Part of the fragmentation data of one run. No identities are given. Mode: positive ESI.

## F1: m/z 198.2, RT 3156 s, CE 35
mz:68.9 ab:40
mz:80.8 ab:46
mz:82.8 ab:90
mz:92.9 ab:36
mz:94.9 ab:37
mz:96.9 ab:100
mz:99.9 ab:34
mz:106.9 ab:51
mz:121.0 ab:47
mz:180.1 ab:44

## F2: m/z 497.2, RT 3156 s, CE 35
mz:316.9 ab:23
mz:340.3 ab:25
mz:393.2 ab:21
mz:411.2 ab:22
mz:432.6 ab:30
mz:450.6 ab:42
mz:453.3 ab:32
mz:461.0 ab:100
mz:479.1 ab:90
mz:484.4 ab:36

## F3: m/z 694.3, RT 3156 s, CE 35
mz:393.4 ab:22
mz:461.3 ab:24
mz:496.9 ab:18
mz:508.1 ab:23
mz:511.2 ab:38
mz:514.9 ab:35
mz:537.4 ab:19
mz:560.8 ab:26
mz:648.2 ab:21
mz:675.9 ab:100

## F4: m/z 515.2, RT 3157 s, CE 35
mz:308.3 ab:23
mz:426.0 ab:23
mz:456.6 ab:25
mz:480.1 ab:30
mz:486.2 ab:21
mz:488.1 ab:38
mz:498.1 ab:100
mz:498.7 ab:58
mz:506.9 ab:60
mz:508.0 ab:25

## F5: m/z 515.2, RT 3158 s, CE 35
mz:231.1 ab:14
mz:319.3 ab:14
mz:323.1 ab:15
mz:353.4 ab:36
mz:476.4 ab:15
mz:479.3 ab:19
mz:484.2 ab:30
mz:487.1 ab:18
mz:497.1 ab:100
mz:504.6 ab:17

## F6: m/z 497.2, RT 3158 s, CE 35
mz:289.3 ab:19
mz:339.0 ab:21
mz:409.2 ab:17
mz:411.1 ab:31
mz:435.6 ab:18
mz:452.9 ab:29
mz:461.1 ab:17
mz:478.6 ab:69
mz:479.3 ab:100
mz:480.1 ab:23

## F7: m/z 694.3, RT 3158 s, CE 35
mz:460.7 ab:55
mz:514.3 ab:100
mz:514.9 ab:46
mz:521.3 ab:40
mz:626.7 ab:58
mz:658.1 ab:35
mz:661.5 ab:28
mz:675.6 ab:40
mz:680.7 ab:32
mz:681.4 ab:28

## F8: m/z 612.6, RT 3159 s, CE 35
mz:298.9 ab:45
mz:346.3 ab:34
mz:348.8 ab:37
mz:481.3 ab:41
mz:492.3 ab:39
mz:511.2 ab:39
mz:547.2 ab:33
mz:550.7 ab:42
mz:576.5 ab:55
mz:594.1 ab:100

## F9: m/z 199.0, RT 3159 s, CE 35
mz:68.9 ab:100
mz:82.9 ab:94
mz:92.9 ab:48
mz:94.9 ab:52
mz:96.9 ab:83
mz:99.9 ab:62
mz:111.0 ab:69
mz:121.0 ab:64
mz:157.8 ab:81
mz:181.0 ab:77

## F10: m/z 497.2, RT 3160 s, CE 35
mz:278.6 ab:19
mz:433.0 ab:26
mz:437.4 ab:16
mz:451.0 ab:24
mz:453.3 ab:40
mz:456.1 ab:35
mz:460.9 ab:44
mz:468.1 ab:22
mz:478.8 ab:100
mz:479.6 ab:16

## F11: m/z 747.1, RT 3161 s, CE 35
mz:255.1 ab:18
mz:550.9 ab:38
mz:568.2 ab:15
mz:590.2 ab:32
mz:701.0 ab:36
mz:709.9 ab:20
mz:711.4 ab:30
mz:728.3 ab:100
mz:729.4 ab:45
mz:734.7 ab:23

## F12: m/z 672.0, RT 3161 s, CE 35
mz:509.4 ab:75
mz:560.2 ab:40
mz:581.5 ab:100
mz:592.3 ab:56
mz:610.4 ab:51
mz:621.2 ab:34
mz:632.9 ab:36
mz:640.2 ab:36
mz:653.3 ab:86
mz:654.5 ab:51

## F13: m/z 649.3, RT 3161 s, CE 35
mz:468.3 ab:4
mz:526.1 ab:7
mz:599.2 ab:4
mz:617.1 ab:17
mz:631.2 ab:100
mz:640.0 ab:4
mz:642.4 ab:4

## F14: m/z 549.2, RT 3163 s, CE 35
mz:177.0 ab:73
mz:252.7 ab:56
mz:292.8 ab:46
mz:310.3 ab:55
mz:351.0 ab:38
mz:469.6 ab:80
mz:505.5 ab:85
mz:530.5 ab:38
mz:531.5 ab:100
mz:532.2 ab:41

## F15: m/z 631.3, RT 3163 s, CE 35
mz:369.2 ab:7
mz:478.2 ab:19
mz:490.2 ab:6
mz:508.3 ab:13
mz:510.3 ab:100
mz:599.4 ab:15
mz:613.4 ab:4

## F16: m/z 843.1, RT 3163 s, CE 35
mz:651.0 ab:34
mz:662.6 ab:12
mz:665.0 ab:24
mz:680.1 ab:22
mz:680.9 ab:12
mz:747.5 ab:24
mz:762.3 ab:11
mz:798.7 ab:24
mz:821.5 ab:29
mz:824.9 ab:100

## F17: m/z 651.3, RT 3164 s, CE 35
mz:436.3 ab:4
mz:480.2 ab:6
mz:494.2 ab:27
mz:601.3 ab:6
mz:619.2 ab:100
mz:633.3 ab:6

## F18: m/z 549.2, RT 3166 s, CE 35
mz:176.9 ab:57
mz:253.1 ab:50
mz:271.2 ab:72
mz:281.0 ab:35
mz:309.1 ab:44
mz:395.2 ab:39
mz:500.1 ab:39
mz:503.0 ab:32
mz:530.6 ab:100
mz:531.4 ab:82

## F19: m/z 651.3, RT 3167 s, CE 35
mz:436.3 ab:8
mz:462.0 ab:5
mz:480.1 ab:6
mz:494.2 ab:28
mz:559.4 ab:3
mz:591.0 ab:4
mz:601.2 ab:5
mz:615.1 ab:6
mz:619.3 ab:100
mz:633.2 ab:7

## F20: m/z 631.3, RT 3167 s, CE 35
mz:369.1 ab:5
mz:478.1 ab:17
mz:490.3 ab:4
mz:508.3 ab:10
mz:510.2 ab:100
mz:599.2 ab:11
mz:612.8 ab:3

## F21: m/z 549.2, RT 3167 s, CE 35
mz:177.2 ab:29
mz:367.1 ab:34
mz:379.0 ab:25
mz:409.6 ab:22
mz:480.2 ab:36
mz:504.1 ab:30
mz:517.7 ab:46
mz:518.4 ab:30
mz:531.6 ab:79
mz:532.3 ab:100

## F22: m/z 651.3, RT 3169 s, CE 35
mz:436.2 ab:8
mz:462.2 ab:4
mz:480.1 ab:4
mz:494.1 ab:37
mz:601.1 ab:7
mz:619.2 ab:100
mz:633.3 ab:4

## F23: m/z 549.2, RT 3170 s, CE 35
mz:177.0 ab:100
mz:253.0 ab:57
mz:270.4 ab:32
mz:280.7 ab:24
mz:309.5 ab:65
mz:310.5 ab:30
mz:392.4 ab:41
mz:488.9 ab:59
mz:517.4 ab:31
mz:530.6 ab:76

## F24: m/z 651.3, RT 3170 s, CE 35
mz:437.2 ab:8
mz:463.1 ab:5
mz:480.1 ab:4
mz:481.1 ab:3
mz:494.0 ab:10
mz:495.2 ab:33
mz:592.2 ab:4
mz:602.4 ab:6
mz:620.2 ab:100
mz:634.3 ab:4

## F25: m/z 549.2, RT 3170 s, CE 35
mz:313.0 ab:38
mz:371.0 ab:19
mz:469.1 ab:21
mz:487.0 ab:22
mz:491.2 ab:26
mz:504.5 ab:22
mz:514.5 ab:44
mz:518.1 ab:55
mz:531.5 ab:100
mz:532.5 ab:64

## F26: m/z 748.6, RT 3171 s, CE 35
mz:411.3 ab:33
mz:430.0 ab:29
mz:568.2 ab:23
mz:629.9 ab:27
mz:667.8 ab:90
mz:671.2 ab:100
mz:704.4 ab:31
mz:705.4 ab:28
mz:730.0 ab:26
mz:732.1 ab:24

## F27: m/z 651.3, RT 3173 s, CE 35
mz:437.2 ab:8
mz:462.1 ab:4
mz:463.1 ab:4
mz:481.0 ab:4
mz:494.3 ab:11
mz:495.3 ab:27
mz:602.4 ab:4
mz:620.2 ab:100

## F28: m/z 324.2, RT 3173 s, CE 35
mz:212.0 ab:3
mz:268.1 ab:100

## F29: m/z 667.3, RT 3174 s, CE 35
mz:303.2 ab:19
mz:339.1 ab:16
mz:496.2 ab:17
mz:498.1 ab:17
mz:510.2 ab:28
mz:599.3 ab:41
mz:613.7 ab:13
mz:631.1 ab:51
mz:635.2 ab:100
mz:649.0 ab:93

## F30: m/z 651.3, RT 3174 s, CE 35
mz:437.3 ab:4
mz:438.3 ab:7
mz:494.3 ab:5
mz:495.2 ab:15
mz:496.2 ab:25
mz:603.2 ab:6
mz:617.0 ab:5
mz:620.3 ab:8
mz:621.3 ab:100
mz:635.3 ab:6

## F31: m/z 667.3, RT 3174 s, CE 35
mz:333.4 ab:14
mz:497.1 ab:37
mz:506.6 ab:27
mz:511.1 ab:31
mz:534.8 ab:15
mz:587.5 ab:20
mz:600.5 ab:36
mz:632.1 ab:82
mz:636.1 ab:100
mz:650.3 ab:47

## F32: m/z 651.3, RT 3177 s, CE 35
mz:437.3 ab:6
mz:463.2 ab:5
mz:481.0 ab:4
mz:494.2 ab:8
mz:495.2 ab:28
mz:602.3 ab:7
mz:616.1 ab:5
mz:620.3 ab:100
mz:634.2 ab:4

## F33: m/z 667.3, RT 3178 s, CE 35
mz:303.0 ab:13
mz:496.1 ab:28
mz:498.0 ab:12
mz:510.0 ab:25
mz:599.3 ab:14
mz:617.2 ab:35
mz:631.2 ab:58
mz:635.2 ab:49
mz:648.7 ab:20
mz:649.3 ab:100

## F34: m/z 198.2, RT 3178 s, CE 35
mz:68.8 ab:51
mz:80.9 ab:54
mz:82.8 ab:97
mz:92.9 ab:51
mz:94.9 ab:59
mz:96.8 ab:100
mz:107.0 ab:60
mz:114.0 ab:34
mz:121.0 ab:42
mz:180.0 ab:39

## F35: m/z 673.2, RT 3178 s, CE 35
mz:641.3 ab:100

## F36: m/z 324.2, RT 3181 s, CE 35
mz:212.0 ab:3
mz:268.2 ab:100

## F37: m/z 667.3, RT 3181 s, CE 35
mz:303.1 ab:19
mz:321.2 ab:11
mz:496.1 ab:30
mz:510.2 ab:41
mz:599.2 ab:39
mz:617.2 ab:15
mz:631.1 ab:65
mz:635.3 ab:58
mz:648.2 ab:27
mz:649.1 ab:100

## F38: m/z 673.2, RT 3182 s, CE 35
mz:641.3 ab:100

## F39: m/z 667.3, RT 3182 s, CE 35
mz:309.6 ab:12
mz:338.2 ab:14
mz:453.8 ab:15
mz:499.2 ab:12
mz:511.0 ab:14
mz:618.2 ab:12
mz:632.2 ab:100
mz:636.2 ab:57
mz:650.0 ab:73
mz:650.7 ab:15

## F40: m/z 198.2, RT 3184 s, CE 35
mz:68.9 ab:57
mz:80.8 ab:70
mz:82.9 ab:88
mz:92.9 ab:47
mz:94.9 ab:57
mz:96.9 ab:100
mz:106.9 ab:70
mz:113.9 ab:35
mz:121.0 ab:60
mz:180.1 ab:46

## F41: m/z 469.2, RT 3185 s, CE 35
mz:181.3 ab:13
mz:203.2 ab:22
mz:361.5 ab:12
mz:363.4 ab:12
mz:409.3 ab:42
mz:415.0 ab:13
mz:423.3 ab:14
mz:439.3 ab:14
mz:451.2 ab:100
mz:452.1 ab:22

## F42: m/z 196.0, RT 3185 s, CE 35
mz:138.3 ab:10
mz:139.0 ab:23
mz:150.1 ab:9
mz:151.0 ab:9
mz:151.9 ab:7
mz:154.0 ab:6
mz:154.9 ab:100
mz:178.0 ab:40
mz:179.1 ab:6
mz:181.1 ab:6

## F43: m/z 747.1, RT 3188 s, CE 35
mz:223.0 ab:33
mz:480.0 ab:59
mz:584.3 ab:47
mz:594.2 ab:61
mz:656.5 ab:90
mz:698.5 ab:100
mz:711.9 ab:84
mz:719.5 ab:29
mz:728.5 ab:92
mz:735.1 ab:83

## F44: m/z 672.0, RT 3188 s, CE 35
mz:532.4 ab:36
mz:550.3 ab:100
mz:604.8 ab:56
mz:618.5 ab:35
mz:626.1 ab:39
mz:627.4 ab:38
mz:639.6 ab:64
mz:651.1 ab:36
mz:653.4 ab:51
mz:654.4 ab:91

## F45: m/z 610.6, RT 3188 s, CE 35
mz:267.0 ab:36
mz:412.3 ab:32
mz:503.0 ab:28
mz:520.8 ab:100
mz:550.1 ab:29
mz:558.5 ab:31
mz:563.7 ab:34
mz:567.3 ab:59
mz:592.2 ab:67
mz:593.3 ab:58

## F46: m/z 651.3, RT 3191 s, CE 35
mz:436.3 ab:9
mz:462.3 ab:4
mz:480.1 ab:8
mz:494.2 ab:41
mz:591.1 ab:4
mz:601.2 ab:6
mz:619.2 ab:100
mz:633.2 ab:5

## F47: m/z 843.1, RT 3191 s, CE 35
mz:466.2 ab:44
mz:553.8 ab:36
mz:624.9 ab:46
mz:627.5 ab:100
mz:697.4 ab:79
mz:701.9 ab:69
mz:713.3 ab:90
mz:806.8 ab:44
mz:825.1 ab:46
mz:826.5 ab:45

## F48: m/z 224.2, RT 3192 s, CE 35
mz:182.9 ab:49
mz:206.0 ab:8
mz:207.0 ab:100
mz:208.0 ab:7

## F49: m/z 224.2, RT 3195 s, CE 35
mz:182.8 ab:34
mz:206.0 ab:8
mz:207.0 ab:100

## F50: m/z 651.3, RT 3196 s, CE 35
mz:436.3 ab:13
mz:462.3 ab:6
mz:480.0 ab:8
mz:494.3 ab:49
mz:591.2 ab:5
mz:601.2 ab:6
mz:615.2 ab:9
mz:619.3 ab:100
mz:633.1 ab:28

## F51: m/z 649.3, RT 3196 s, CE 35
mz:494.2 ab:5
mz:526.0 ab:3
mz:599.2 ab:24
mz:617.1 ab:23
mz:631.1 ab:100

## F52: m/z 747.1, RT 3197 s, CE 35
mz:373.5 ab:10
mz:421.2 ab:18
mz:444.6 ab:11
mz:481.1 ab:9
mz:503.7 ab:25
mz:584.9 ab:32
mz:701.1 ab:21
mz:726.7 ab:17
mz:728.3 ab:53
mz:729.6 ab:100

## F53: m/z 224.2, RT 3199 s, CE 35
mz:182.9 ab:33
mz:207.0 ab:100
mz:207.9 ab:6

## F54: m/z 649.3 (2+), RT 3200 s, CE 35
mz:494.3 ab:3
mz:526.3 ab:3
mz:599.3 ab:30
mz:617.2 ab:22
mz:631.1 ab:100
mz:631.8 ab:3

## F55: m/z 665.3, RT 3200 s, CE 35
mz:319.1 ab:9
mz:337.1 ab:26
mz:442.2 ab:5
mz:510.0 ab:6
mz:524.0 ab:7
mz:545.2 ab:7
mz:615.2 ab:20
mz:629.1 ab:42
mz:633.2 ab:14
mz:647.2 ab:100

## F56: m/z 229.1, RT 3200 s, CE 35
mz:76.8 ab:5
mz:94.8 ab:4
mz:129.0 ab:4
mz:135.0 ab:5
mz:147.0 ab:4
mz:183.1 ab:8
mz:187.0 ab:5
mz:193.0 ab:6
mz:201.0 ab:6
mz:211.1 ab:100

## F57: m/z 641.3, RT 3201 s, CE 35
mz:283.2 ab:52
mz:313.2 ab:49
mz:387.1 ab:75
mz:488.8 ab:51
mz:550.7 ab:37
mz:581.3 ab:38
mz:592.3 ab:57
mz:605.2 ab:83
mz:609.4 ab:41
mz:623.4 ab:100

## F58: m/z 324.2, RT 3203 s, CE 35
mz:268.1 ab:100

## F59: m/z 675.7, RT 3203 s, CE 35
mz:319.2 ab:7
mz:496.0 ab:9
mz:499.5 ab:7
mz:513.4 ab:20
mz:535.9 ab:11
mz:631.4 ab:10
mz:639.6 ab:13
mz:643.2 ab:37
mz:644.6 ab:12
mz:657.1 ab:100

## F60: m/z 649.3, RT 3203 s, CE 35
mz:599.4 ab:20
mz:617.1 ab:16
mz:631.1 ab:100

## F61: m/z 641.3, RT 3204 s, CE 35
mz:397.0 ab:38
mz:443.4 ab:50
mz:479.2 ab:51
mz:537.2 ab:36
mz:571.3 ab:86
mz:580.9 ab:100
mz:619.3 ab:44
mz:623.0 ab:96
mz:623.9 ab:56
mz:626.0 ab:36

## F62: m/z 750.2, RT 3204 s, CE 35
mz:349.0 ab:29
mz:450.4 ab:38
mz:473.1 ab:39
mz:610.8 ab:42
mz:629.8 ab:60
mz:653.6 ab:23
mz:673.1 ab:100
mz:718.4 ab:33
mz:731.1 ab:39
mz:732.8 ab:49

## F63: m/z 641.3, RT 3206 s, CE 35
mz:383.3 ab:78
mz:448.3 ab:34
mz:461.2 ab:35
mz:479.2 ab:31
mz:543.6 ab:36
mz:552.6 ab:45
mz:577.8 ab:27
mz:609.1 ab:43
mz:617.4 ab:29
mz:623.3 ab:100

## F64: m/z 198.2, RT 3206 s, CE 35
mz:68.9 ab:50
mz:80.8 ab:42
mz:82.9 ab:83
mz:92.9 ab:41
mz:94.9 ab:50
mz:97.0 ab:87
mz:107.0 ab:47
mz:111.0 ab:32
mz:121.0 ab:47
mz:180.0 ab:100

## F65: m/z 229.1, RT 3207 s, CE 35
mz:76.9 ab:4
mz:146.9 ab:4
mz:155.0 ab:3
mz:183.0 ab:6
mz:187.9 ab:5
mz:193.0 ab:4
mz:211.0 ab:100

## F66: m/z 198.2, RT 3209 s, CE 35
mz:68.9 ab:44
mz:80.9 ab:50
mz:82.9 ab:87
mz:92.9 ab:48
mz:94.9 ab:57
mz:96.9 ab:100
mz:99.8 ab:41
mz:107.0 ab:46
mz:120.9 ab:41
mz:180.0 ab:90

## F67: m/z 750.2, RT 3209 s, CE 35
mz:472.8 ab:45
mz:522.5 ab:40
mz:688.6 ab:52
mz:709.0 ab:77
mz:711.8 ab:31
mz:717.6 ab:74
mz:730.3 ab:29
mz:730.9 ab:23
mz:732.2 ab:38
mz:734.9 ab:100

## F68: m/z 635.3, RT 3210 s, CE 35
mz:488.4 ab:4
mz:498.2 ab:4
mz:531.4 ab:3
mz:581.6 ab:4
mz:589.1 ab:12
mz:595.7 ab:5
mz:599.0 ab:5
mz:603.4 ab:20
mz:605.3 ab:4
mz:617.1 ab:100

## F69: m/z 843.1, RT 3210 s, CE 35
mz:371.4 ab:47
mz:510.1 ab:59
mz:560.1 ab:86
mz:662.1 ab:64
mz:680.6 ab:36
mz:721.4 ab:53
mz:737.6 ab:48
mz:783.8 ab:100
mz:806.1 ab:58
mz:825.1 ab:56

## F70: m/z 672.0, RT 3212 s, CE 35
mz:410.6 ab:34
mz:431.3 ab:34
mz:449.1 ab:38
mz:562.7 ab:44
mz:581.4 ab:62
mz:590.8 ab:43
mz:599.1 ab:49
mz:623.0 ab:49
mz:639.1 ab:100
mz:653.3 ab:66

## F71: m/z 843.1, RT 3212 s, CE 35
mz:477.0 ab:51
mz:680.3 ab:35
mz:681.5 ab:37
mz:697.5 ab:24
mz:728.9 ab:100
mz:741.5 ab:63
mz:798.8 ab:24

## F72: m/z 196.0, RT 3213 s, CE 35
mz:106.8 ab:5
mz:134.1 ab:12
mz:138.0 ab:12
mz:139.0 ab:34
mz:151.9 ab:6
mz:154.9 ab:100
mz:167.0 ab:7
mz:175.4 ab:11
mz:178.0 ab:28
mz:184.2 ab:7

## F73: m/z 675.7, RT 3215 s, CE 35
mz:345.4 ab:14
mz:492.2 ab:16
mz:512.0 ab:14
mz:524.2 ab:35
mz:576.0 ab:13
mz:629.5 ab:14
mz:639.5 ab:25
mz:643.0 ab:50
mz:657.2 ab:100
mz:658.3 ab:31

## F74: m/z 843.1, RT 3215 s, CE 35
mz:239.3 ab:100
mz:575.5 ab:53
mz:648.9 ab:38
mz:716.6 ab:25
mz:739.3 ab:40
mz:770.7 ab:41
mz:772.9 ab:45
mz:777.0 ab:30
mz:798.2 ab:51
mz:810.6 ab:54

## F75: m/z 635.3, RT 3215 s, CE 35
mz:309.3 ab:20
mz:452.2 ab:8
mz:484.3 ab:27
mz:508.1 ab:10
mz:599.4 ab:8
mz:600.1 ab:8
mz:607.8 ab:18
mz:617.3 ab:100
mz:618.3 ab:33
mz:624.1 ab:62

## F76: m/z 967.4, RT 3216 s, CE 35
mz:636.3 ab:46
mz:760.4 ab:56
mz:828.4 ab:31
mz:877.6 ab:56
mz:911.0 ab:100
mz:942.7 ab:69
mz:949.4 ab:54
mz:967.4 ab:17

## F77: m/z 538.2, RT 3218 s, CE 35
mz:341.1 ab:4
mz:373.1 ab:14
mz:465.3 ab:8
mz:506.2 ab:100
mz:520.3 ab:5

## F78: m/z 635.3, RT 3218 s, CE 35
mz:303.4 ab:20
mz:308.5 ab:26
mz:549.4 ab:24
mz:580.8 ab:21
mz:591.5 ab:41
mz:599.0 ab:50
mz:615.2 ab:48
mz:617.2 ab:100
mz:618.3 ab:36
mz:624.0 ab:27

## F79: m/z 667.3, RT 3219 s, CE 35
mz:303.0 ab:25
mz:320.1 ab:31
mz:321.2 ab:34
mz:329.1 ab:72
mz:495.7 ab:26
mz:617.5 ab:26
mz:631.2 ab:80
mz:635.4 ab:74
mz:643.6 ab:23
mz:649.2 ab:100

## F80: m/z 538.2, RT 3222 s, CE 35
mz:357.1 ab:4
mz:373.2 ab:8
mz:465.3 ab:7
mz:506.2 ab:100
mz:510.2 ab:3
mz:520.2 ab:6

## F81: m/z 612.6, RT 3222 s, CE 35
mz:282.3 ab:34
mz:429.0 ab:28
mz:466.2 ab:42
mz:491.3 ab:25
mz:545.9 ab:34
mz:547.3 ab:47
mz:562.4 ab:23
mz:585.0 ab:33
mz:591.2 ab:67
mz:594.6 ab:100

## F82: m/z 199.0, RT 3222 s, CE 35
mz:68.8 ab:59
mz:80.8 ab:57
mz:83.0 ab:96
mz:95.0 ab:54
mz:97.0 ab:100
mz:107.0 ab:62
mz:111.0 ab:82
mz:121.0 ab:56
mz:157.9 ab:87
mz:181.0 ab:95

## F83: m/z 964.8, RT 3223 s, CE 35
mz:637.3 ab:29
mz:657.4 ab:26
mz:871.7 ab:51
mz:881.2 ab:41
mz:884.0 ab:100
mz:907.3 ab:78
mz:919.2 ab:54
mz:923.0 ab:15
mz:946.5 ab:81
mz:960.1 ab:17

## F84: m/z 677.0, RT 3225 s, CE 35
mz:372.4 ab:48
mz:501.0 ab:32
mz:513.7 ab:19
mz:529.1 ab:25
mz:627.4 ab:22
mz:631.2 ab:35
mz:641.3 ab:40
mz:658.2 ab:74
mz:659.4 ab:100
mz:667.2 ab:20

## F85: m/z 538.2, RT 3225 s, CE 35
mz:373.2 ab:5
mz:465.3 ab:5
mz:506.2 ab:100
mz:510.2 ab:4
mz:520.2 ab:4

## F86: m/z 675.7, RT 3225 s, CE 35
mz:339.3 ab:27
mz:513.4 ab:23
mz:559.0 ab:28
mz:569.5 ab:21
mz:571.2 ab:16
mz:609.5 ab:24
mz:625.2 ab:25
mz:643.1 ab:46
mz:647.6 ab:17
mz:657.3 ab:100

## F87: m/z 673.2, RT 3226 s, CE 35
mz:327.1 ab:12
mz:448.5 ab:11
mz:475.5 ab:14
mz:535.3 ab:26
mz:599.7 ab:12
mz:624.3 ab:19
mz:629.5 ab:14
mz:641.3 ab:100
mz:654.1 ab:17
mz:655.1 ab:48

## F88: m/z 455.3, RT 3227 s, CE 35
mz:227.1 ab:5
mz:271.1 ab:5
mz:275.1 ab:4
mz:295.0 ab:4
mz:309.0 ab:7
mz:369.2 ab:12
mz:397.3 ab:5
mz:411.2 ab:100
mz:431.5 ab:4
mz:437.3 ab:9

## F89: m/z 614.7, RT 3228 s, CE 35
mz:308.1 ab:70
mz:333.3 ab:36
mz:442.3 ab:27
mz:449.4 ab:49
mz:467.2 ab:54
mz:479.3 ab:41
mz:573.6 ab:44
mz:584.6 ab:58
mz:596.1 ab:40
mz:597.4 ab:100

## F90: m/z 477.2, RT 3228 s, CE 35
mz:185.2 ab:5
mz:201.0 ab:30
mz:229.0 ab:9
mz:315.0 ab:10
mz:323.4 ab:17
mz:324.1 ab:100
mz:325.2 ab:22
mz:330.4 ab:5
mz:459.2 ab:18
mz:461.7 ab:5

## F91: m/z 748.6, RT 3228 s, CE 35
mz:356.3 ab:56
mz:618.2 ab:38
mz:634.5 ab:37
mz:635.3 ab:39
mz:671.3 ab:33
mz:689.3 ab:41
mz:696.0 ab:100
mz:709.8 ab:89
mz:730.1 ab:97
mz:731.6 ab:65

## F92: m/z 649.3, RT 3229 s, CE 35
mz:526.1 ab:4
mz:599.1 ab:15
mz:605.4 ab:6
mz:617.2 ab:20
mz:630.6 ab:7
mz:631.3 ab:100

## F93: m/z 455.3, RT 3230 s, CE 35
mz:289.3 ab:6
mz:293.3 ab:5
mz:369.3 ab:11
mz:393.3 ab:6
mz:411.3 ab:100
mz:419.9 ab:5
mz:437.1 ab:15
mz:439.6 ab:7
mz:446.1 ab:6
mz:448.4 ab:4

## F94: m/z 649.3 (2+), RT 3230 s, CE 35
mz:599.3 ab:19
mz:617.2 ab:18
mz:630.6 ab:5
mz:631.2 ab:100

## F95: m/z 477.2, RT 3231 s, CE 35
mz:201.0 ab:24
mz:203.0 ab:4
mz:229.1 ab:6
mz:307.3 ab:9
mz:323.1 ab:12
mz:324.2 ab:100
mz:325.2 ab:23
mz:456.0 ab:5
mz:459.0 ab:9
mz:460.4 ab:6

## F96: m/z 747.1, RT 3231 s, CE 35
mz:332.1 ab:24
mz:460.9 ab:21
mz:648.4 ab:19
mz:651.0 ab:28
mz:661.3 ab:20
mz:679.4 ab:25
mz:700.6 ab:32
mz:701.3 ab:16
mz:728.5 ab:100
mz:729.6 ab:36

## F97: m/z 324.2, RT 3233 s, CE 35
mz:268.1 ab:100

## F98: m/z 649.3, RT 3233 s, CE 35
mz:599.3 ab:14
mz:617.2 ab:11
mz:631.1 ab:100

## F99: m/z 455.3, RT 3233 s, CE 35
mz:193.0 ab:6
mz:275.1 ab:7
mz:289.2 ab:9
mz:369.3 ab:7
mz:411.3 ab:100
mz:428.6 ab:8
mz:432.3 ab:7
mz:437.3 ab:15
mz:438.4 ab:6
mz:445.9 ab:7

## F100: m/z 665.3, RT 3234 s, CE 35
mz:207.1 ab:9
mz:301.1 ab:59
mz:319.2 ab:38
mz:337.1 ab:100
mz:572.9 ab:11
mz:577.6 ab:10
mz:615.2 ab:9
mz:629.1 ab:99
mz:633.1 ab:42
mz:647.1 ab:81

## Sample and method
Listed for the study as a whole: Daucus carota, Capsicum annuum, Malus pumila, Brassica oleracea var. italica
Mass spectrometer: LTQ-FT (Thermo Fisher Scientific)
Run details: tissue: fruit; organism: Cucurbita maxima; isolate: KDRI2022_SE62_KP014
Study: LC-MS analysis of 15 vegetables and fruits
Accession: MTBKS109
